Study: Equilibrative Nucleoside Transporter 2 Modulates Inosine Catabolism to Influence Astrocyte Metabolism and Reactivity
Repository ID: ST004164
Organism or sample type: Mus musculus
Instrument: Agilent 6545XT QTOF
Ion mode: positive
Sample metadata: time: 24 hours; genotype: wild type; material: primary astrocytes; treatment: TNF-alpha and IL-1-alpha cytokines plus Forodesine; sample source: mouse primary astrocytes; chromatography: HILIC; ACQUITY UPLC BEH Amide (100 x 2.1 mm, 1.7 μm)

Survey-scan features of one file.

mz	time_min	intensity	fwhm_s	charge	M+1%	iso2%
463.317	12.36	3.5e2	5	-	-	-
193.122	12.36	3.3e2	14	-	-	-
111.080	12.37	5.5e2	4	-	-	-
84.045	12.41	3.4e2	34	-	-	-
429.240	12.41	2.4e2	3	-	-	-
255.195	12.43	3.5e2	4	-	-	-
437.302	12.43	3.4e2	8	-	-	-
214.179	12.46	3.3e2	3	-	-	-
180.102	12.47	3.7e2	9	-	-	-
91.054	12.48	5.8e2	121	-	-	-
400.350	12.48	2.7e2	4	-	-	-
244.932	12.48	2.6e2	7	-	-	-
157.169	12.49	2.8e2	13	-	-	-
111.044	12.49	5.5e2	48	-	-	-
97.065	12.50	1.3e3	135	-	-	-
139.051	12.51	7.2e2	176	-	-	-
107.086	12.51	5.1e2	144	-	-	-
437.302	12.51	2.9e2	7	-	-	-
113.045	12.51	2.4e2	5	-	-	-
101.060	12.52	6.6e2	42	-	-	-
55.054	12.52	4.3e2	9	-	-	-
181.124	12.53	4.5e2	24	-	-	-
135.081	12.53	4.2e2	23	-	-	-
213.992	12.53	3.0e2	16	-	-	-
111.055	12.54	3.1e2	8	-	-	-
109.064	12.54	5.4e2	6	-	-	-
139.075	12.55	7.1e2	114	-	-	-
102.128	12.55	5.9e2	49	-	-	-
170.118	12.55	3.4e2	8	-	-	-
169.132	12.55	3.3e2	11	-	-	-
113.060	12.56	6.1e2	74	-	-	-
123.117	12.56	4.3e2	63	-	-	-
96.081	12.56	3.2e2	10	-	-	-
422.331	12.56	2.9e2	5	-	-	-
156.138	12.57	1.1e3	96	-	-	-
391.284	12.57	5.3e2	144	-	-	-
167.107	12.58	1.3e3	127	-	-	-
619.180	12.58	3.7e2	19	-	-	-
155.108	12.59	3.8e2	26	-	-	-
239.127	12.59	3.1e2	11	-	-	-
153.091	12.59	5.1e2	164	-	-	-
165.090	12.59	2.6e2	3	-	-	-
137.097	12.60	5.3e2	13	-	-	-
108.044	12.61	5.7e2	102	-	-	-
155.070	12.61	5.4e2	148	-	-	-
125.096	12.61	4.0e2	2	-	-	-
55.054	12.61	3.5e2	10	-	-	-
141.091	12.61	3.4e2	13	-	-	-
115.076	12.62	5.4e2	110	-	-	-
253.142	12.62	2.8e2	5	-	-	-
95.086	12.63	8.5e2	120	-	-	-
83.050	12.63	3.5e2	5	-	-	-
124.076	12.64	6.7e2	7	-	-	-
202.105	12.64	6.2e2	63	-	-	-
198.113	12.64	3.2e2	6	-	-	-
214.179	12.64	3.1e2	3	-	-	-
251.982	12.64	7.5e2	88	-	-	-
114.092	12.64	3.2e2	14	-	-	-
465.333	12.64	3.1e2	2	-	-	-
113.046	12.64	2.7e2	3	-	-	-
255.195	12.64	2.5e2	6	-	-	-
169.133	12.65	3.5e2	2	-	-	-
121.101	12.66	6.6e2	142	-	-	-
463.317	12.66	3.7e2	69	-	-	-
128.070	12.66	3.7e2	3	-	-	-
179.106	12.67	3.1e2	4	-	-	-
95.060	12.67	2.9e2	5	-	-	-
137.106	12.67	2.8e2	3	-	-	-
123.081	12.68	1.3e3	160	-	-	-
185.118	12.68	3.5e2	12	-	-	-
110.059	12.69	3.7e2	5	-	-	-
227.127	12.69	3.3e2	8	-	-	-
241.002	12.69	8.4e2	91	-	-	-
112.095	12.70	3.4e2	5	-	-	-
102.091	12.70	2.7e2	4	-	-	-
195.138	12.71	6.7e2	92	-	-	-
119.086	12.71	5.9e2	142	-	-	-
211.133	12.71	4.0e2	34	-	-	-
265.003	12.72	5.6e2	58	-	-	-
142.122	12.73	7.3e2	79	-	-	-
111.044	12.74	4.0e2	7	-	-	-
170.118	12.74	2.9e2	4	-	-	-
128.070	12.74	2.9e2	4	-	-	-
237.195	12.76	5.4e2	231	-	-	-
84.045	12.76	2.9e2	10	-	-	-
183.102	12.77	5.9e2	121	-	-	-
138.127	12.77	4.4e2	57	-	-	-
110.060	12.77	3.1e2	6	-	-	-
181.132	12.78	4.0e2	6	-	-	-
55.054	12.79	3.9e2	15	-	-	-
110.096	12.79	2.9e2	4	-	-	-
169.085	12.80	6.6e2	66	-	-	-
153.138	12.80	4.2e2	42	-	-	-
444.403	12.81	2.8e2	7	-	-	-
165.091	12.82	3.3e2	7	-	-	-
95.060	12.83	3.8e2	10	-	-	-
137.097	12.84	4.2e2	3	-	-	-
180.102	12.85	3.3e2	20	-	-	-
108.080	12.85	2.8e2	6	-	-	-
141.091	12.86	3.5e2	14	-	-	-
255.195	12.86	3.4e2	14	-	-	-
437.302	12.87	3.6e2	16	-	-	-
213.992	12.88	3.5e2	12	-	-	-
82.065	12.88	2.7e2	4	-	-	-
81.070	12.89	1.0e3	147	-	-	-
266.865	12.91	3.0e2	9	-	-	-
239.211	12.91	2.7e2	6	-	-	-
185.118	12.92	2.7e2	3	-	-	-
137.097	12.93	4.7e2	4	-	-	-
181.124	12.93	3.7e2	7	-	-	-
135.081	12.94	3.1e2	10	-	-	-
125.096	12.96	3.5e2	3	-	-	-
141.091	12.96	2.8e2	3	-	-	-
239.127	12.97	3.9e2	11	-	-	-
165.091	12.98	2.5e2	4	-	-	-
102.091	12.98	3.1e2	3	-	-	-
429.239	12.98	2.8e2	6	-	-	-
99.044	12.99	5.6e2	107	-	-	-
213.992	12.99	2.9e2	13	-	-	-
245.197	13.00	2.8e2	2	-	-	-
196.169	13.01	9.6e2	107	-	-	-
155.107	13.01	3.5e2	6	-	-	-
181.133	13.01	3.0e2	4	-	-	-
124.076	13.02	8.2e2	21	-	-	-
253.141	13.05	2.6e2	7	-	-	-
320.872	13.06	3.1e2	8	-	-	-
227.128	13.07	2.6e2	6	-	-	-
128.071	13.08	3.5e2	3	-	-	-
222.113	13.08	3.4e2	7	-	-	-
84.045	13.11	3.2e2	6	-	-	-
165.091	13.12	3.3e2	5	-	-	-
131.163	13.12	2.9e2	6	-	-	-
136.062	13.13	4.5e2	103	-	-	-
181.123	13.13	3.9e2	4	-	-	-
111.044	13.13	3.8e2	20	-	-	-
155.108	13.13	3.1e2	5	-	-	-
118.122	13.14	3.2e2	9	-	-	-
55.054	13.15	4.3e2	8	-	-	-
94.065	13.15	4.0e2	45	-	-	-
214.180	13.17	5.3e2	78	-	-	-
393.286	13.18	5.2e2	133	-	-	-
152.107	13.18	3.7e2	39	-	-	-
437.302	13.18	3.5e2	17	-	-	-
117.110	13.20	8.2e2	86	-	-	-
170.118	13.20	4.2e2	29	-	-	-
112.076	13.21	5.1e2	87	-	-	-
239.127	13.21	3.3e2	27	-	-	-
253.142	13.22	3.2e2	7	-	-	-
110.060	13.22	2.7e2	5	-	-	-
234.917	13.23	3.5e2	5	-	-	-
96.080	13.26	3.9e2	29	-	-	-
110.096	13.26	3.5e2	10	-	-	-
181.132	13.28	3.9e2	4	-	-	-
95.060	13.29	3.9e2	4	-	-	-
184.180	13.29	3.4e2	29	-	-	-
169.133	13.30	3.8e2	66	-	-	-
306.857	13.30	2.5e2	3	-	-	-
89.060	13.31	3.1e2	4	-	-	-
159.168	13.32	2.7e2	3	-	-	-
155.108	13.33	2.7e2	4	-	-	-
96.081	13.34	3.2e2	6	-	-	-
82.065	13.35	4.0e2	31	-	-	-
181.125	13.35	3.0e2	2	-	-	-
85.084	13.36	4.4e2	25	-	-	-
110.060	13.37	3.3e2	6	-	-	-
213.992	13.37	3.0e2	9	-	-	-
255.195	13.38	2.9e2	10	-	-	-
131.162	13.38	2.5e2	5	-	-	-
108.080	13.38	3.1e2	13	-	-	-
127.074	13.40	5.4e2	69	-	-	-
253.142	13.41	2.9e2	8	-	-	-
138.128	13.42	3.0e2	7	-	-	-
437.301	13.43	3.0e2	5	-	-	-
110.097	13.43	3.4e2	6	-	-	-
141.091	13.43	3.3e2	8	-	-	-
413.265	13.45	3.4e2	9	-	-	-
250.987	13.45	3.0e2	9	-	-	-
137.097	13.46	3.7e2	6	-	-	-
123.055	13.46	3.5e2	14	-	-	-
222.113	13.48	4.1e2	34	-	-	-
124.076	13.49	7.5e2	22	-	-	-
152.070	13.51	5.3e2	111	-	-	-
109.065	13.52	5.0e2	8	-	-	-
136.062	13.52	3.3e2	6	-	-	-
429.240	13.52	2.4e2	6	-	-	-
118.122	13.53	4.8e2	65	-	-	-
253.227	13.53	5.0e2	80	-	-	-
110.060	13.53	2.8e2	3	-	-	-
304.898	13.55	2.8e2	7	-	-	-
137.098	13.56	3.7e2	7	-	-	-
239.127	13.58	2.8e2	5	-	-	-
138.127	13.58	3.8e2	14	-	-	-
184.180	13.59	3.4e2	6	-	-	-
146.926	13.60	2.7e2	4	-	-	-
211.134	13.62	3.8e2	56	-	-	-
123.055	13.62	3.0e2	7	-	-	-
100.082	13.63	4.1e2	82	-	-	-
195.123	13.63	4.9e2	64	-	-	-
413.265	13.63	2.9e2	7	-	-	-
159.168	13.63	2.8e2	10	-	-	-
